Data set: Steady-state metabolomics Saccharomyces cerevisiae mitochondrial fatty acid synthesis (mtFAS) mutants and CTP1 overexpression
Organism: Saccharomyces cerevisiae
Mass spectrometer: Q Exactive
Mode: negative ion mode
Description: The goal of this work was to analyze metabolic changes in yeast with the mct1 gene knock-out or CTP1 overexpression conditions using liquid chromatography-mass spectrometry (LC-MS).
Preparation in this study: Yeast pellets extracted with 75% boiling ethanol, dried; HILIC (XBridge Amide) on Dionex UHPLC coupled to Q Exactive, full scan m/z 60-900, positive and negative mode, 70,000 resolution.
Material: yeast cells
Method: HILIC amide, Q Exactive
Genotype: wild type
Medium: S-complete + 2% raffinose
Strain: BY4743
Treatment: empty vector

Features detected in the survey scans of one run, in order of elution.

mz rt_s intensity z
159.031 100 5.5e6 -
214.074 100 5.3e6 -
117.021 100 4.9e6 -
108.021 100 4.6e6 -
81.046 100 4.5e6 -
104.026 100 4.3e6 -
158.036 100 4.1e6 -
130.046 100 3.8e6 -
132.021 100 3.2e6 -
176.998 100 2.9e6 -
225.089 102 1.2e7 -
210.079 102 1.0e7 -
237.089 102 7.7e6 1
169.052 102 7.4e6 -
211.074 102 6.6e6 -
252.100 102 5.3e6 -
239.105 102 5.3e6 -
223.074 102 5.2e6 -
264.100 102 3.8e6 -
199.074 102 3.8e6 -
251.105 102 3.7e6 -
181.052 102 3.5e6 -
222.079 102 3.1e6 -
195.068 102 3.1e6 -
197.083 102 3.0e6 -
241.084 102 2.9e6 -
278.116 102 2.9e6 -
269.131 102 4.3e6 -
155.037 103 1.4e7 -
182.047 103 7.3e6 -
170.047 103 6.5e6 -
188.058 103 5.4e6 -
141.021 103 5.2e6 -
121.028 103 4.1e6 -
118.005 103 3.4e6 -
212.058 103 3.1e6 -
681.297 104 1.4e7 1
447.134 104 9.4e6 1
697.292 104 4.4e6 -
671.268 104 3.2e6 1
136.892 105 5.2e6 -
124.052 105 1.7e7 1
90.010 105 1.4e7 -
155.037 105 8.0e6 -
82.030 105 6.9e6 -
115.031 105 5.9e6 -
182.047 105 4.8e6 -
104.026 105 4.4e6 -
81.046 105 4.1e6 -
117.021 105 3.7e6 -
146.056 105 3.2e6 -
620.159 105 4.6e6 1
443.248 105 3.0e6 1
291.160 106 3.6e6 -
431.139 106 1.1e7 -
637.175 106 4.5e6 1
82.030 106 4.4e6 -
373.045 107 1.2e7 -
124.992 107 1.1e7 -
233.155 107 7.6e6 1
225.008 107 7.5e6 -
299.026 107 6.7e6 -
447.064 107 6.3e6 1
136.892 107 6.2e6 -
126.905 107 5.8e6 -
82.030 107 3.1e6 -
291.197 107 7.6e6 1
507.031 107 3.0e6 1
281.233 107 4.7e6 -
281.236 107 4.3e6 -
82.030 108 4.1e6 -
81.046 108 4.0e6 -
201.090 108 3.1e6 -
90.010 108 1.8e7 -
198.079 108 1.2e7 -
225.090 108 1.0e7 -
146.036 108 1.0e7 1
136.892 108 9.2e6 -
91.022 108 7.7e6 -
221.155 108 7.3e6 1
182.047 108 6.9e6 -
211.074 108 6.8e6 -
237.089 108 6.6e6 -
202.074 108 5.7e6 -
147.032 108 5.5e6 -
159.031 108 5.5e6 -
223.074 108 5.1e6 -
170.047 108 4.7e6 -
252.100 108 4.6e6 -
216.089 108 4.5e6 -
239.105 108 4.2e6 -
200.058 108 4.2e6 -
141.021 108 4.2e6 -
188.058 108 4.1e6 -
227.105 108 3.7e6 -
158.036 108 3.6e6 -
160.063 108 3.4e6 -
185.047 108 3.4e6 -
228.089 108 3.3e6 -
146.047 108 3.0e6 -
